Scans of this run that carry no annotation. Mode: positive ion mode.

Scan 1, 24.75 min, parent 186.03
>70%:
88.022	163.019	181.029
<10%:
55.055	83.086	105.049	118.934	121.008	128.954

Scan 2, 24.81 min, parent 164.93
>70%:
164.931
30-70%:
142.035
10-30%:
62.983	119.020	160.046
<10%:
71.946	72.046	78.870	99.853

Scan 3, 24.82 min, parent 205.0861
>70%:
149.024
10-30%:
57.071	116.054

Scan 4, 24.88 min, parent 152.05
>70%:
152.048
10-30%:
58.066	59.074
<10%:
71.965	88.107	134.150

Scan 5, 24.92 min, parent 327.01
>70%:
98.985
30-70%:
174.993
10-30%:
251.001
<10%:
102.963	128.955	218.005	278.127

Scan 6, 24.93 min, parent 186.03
>70%:
163.019	181.029
30-70%:
88.022
<10%:
83.087	128.954	130.939	139.019	182.033

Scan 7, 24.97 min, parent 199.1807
>70%:
74.097
30-70%:
199.181
10-30%:
69.071	100.077	111.118	175.986
<10%:
95.061	117.103

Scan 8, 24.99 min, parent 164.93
>70%:
142.036	164.931
10-30%:
62.983	119.020	160.046
<10%:
60.930	64.020	69.909	105.875	137.030

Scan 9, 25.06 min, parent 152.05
>70%:
152.048
10-30%:
58.066	59.074
<10%:
75.961	88.107	97.076	107.086	134.112

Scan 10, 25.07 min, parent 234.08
>70%:
128.954	144.994	234.077
10-30%:
205.123
<10%:
88.022	98.011	112.074	149.061

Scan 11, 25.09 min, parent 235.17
>70%:
235.170
30-70%:
128.954
10-30%:
144.994
<10%:
137.160	142.178	179.108

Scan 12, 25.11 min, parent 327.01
>70%:
98.985
30-70%:
174.993
10-30%:
251.002
<10%:
66.016	212.859	298.712

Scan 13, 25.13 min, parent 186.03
>70%:
163.019	181.029
30-70%:
88.022
<10%:
68.004	83.086	121.008	124.937	130.939	138.946	145.008

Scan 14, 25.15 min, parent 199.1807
>70%:
74.097
30-70%:
199.181
10-30%:
69.071	100.076	111.117	175.986
<10%:
83.087	95.061	116.973	154.135	157.976

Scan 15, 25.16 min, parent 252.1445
>70%:
252.145
30-70%:
98.985	104.108
<10%:
55.890	56.923	59.050	60.972	92.923	103.040	105.873	132.102

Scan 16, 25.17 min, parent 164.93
>70%:
164.931
30-70%:
142.035
10-30%:
62.983	119.020
<10%:
53.072	69.982	137.030	160.046

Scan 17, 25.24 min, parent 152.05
>70%:
152.048
10-30%:
58.066	59.074
<10%:
64.006	88.107	89.061	93.071

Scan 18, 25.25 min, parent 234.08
>70%:
128.954	144.994	234.077
<10%:
112.074	129.095	149.061	176.176	205.123	232.083

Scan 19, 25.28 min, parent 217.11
>70%:
217.107
30-70%:
155.070	173.082
10-30%:
111.045
<10%:
50.923	51.993	52.934	158.081	177.208	199.097

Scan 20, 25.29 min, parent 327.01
>70%:
98.985
30-70%:
174.993
10-30%:
251.001
<10%:
313.997

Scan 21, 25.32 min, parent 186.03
>70%:
163.019	181.029
30-70%:
88.022
<10%:
53.939	75.975	83.086	114.962	124.967	130.939	139.018	144.823	172.924

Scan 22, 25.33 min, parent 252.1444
>70%:
252.145
30-70%:
98.985	104.108
<10%:
57.035	59.050	69.035	176.990	241.989

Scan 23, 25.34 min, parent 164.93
>70%:
164.931
30-70%:
142.036
10-30%:
62.983	119.020	160.046
<10%:
137.030

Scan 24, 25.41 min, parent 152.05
>70%:
152.048
10-30%:
58.066	59.074
<10%:
53.962	88.107	121.035

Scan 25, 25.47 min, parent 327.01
>70%:
98.985
30-70%:
174.993
10-30%:
251.000
<10%:
139.146	273.133

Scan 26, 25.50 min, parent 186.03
>70%:
163.019	181.029
30-70%:
88.023
<10%:
83.087	128.954	130.939

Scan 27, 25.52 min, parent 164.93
>70%:
164.931
30-70%:
142.036
10-30%:
62.983	119.020	160.046
<10%:
50.079	137.030

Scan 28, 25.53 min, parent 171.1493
>70%:
171.150
30-70%:
89.072
10-30%:
72.045
<10%:
83.086

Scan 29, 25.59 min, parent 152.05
>70%:
152.048
10-30%:
58.066	59.074
<10%:
88.107	89.060	125.053	134.112	137.050	140.012

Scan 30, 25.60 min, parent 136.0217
>70%:
136.022
<10%:
51.190	56.582	57.100	61.355	63.396	66.386	67.813	87.056

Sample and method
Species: Bradyrhizobium
MS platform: Q Exactive
Preparation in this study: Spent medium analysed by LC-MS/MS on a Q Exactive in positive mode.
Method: Q Exactive, positive mode, LC-MS/MS
Treatment: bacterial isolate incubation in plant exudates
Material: spent medium
Strain: URHA0013
Project: Avena isolates exudates uptake
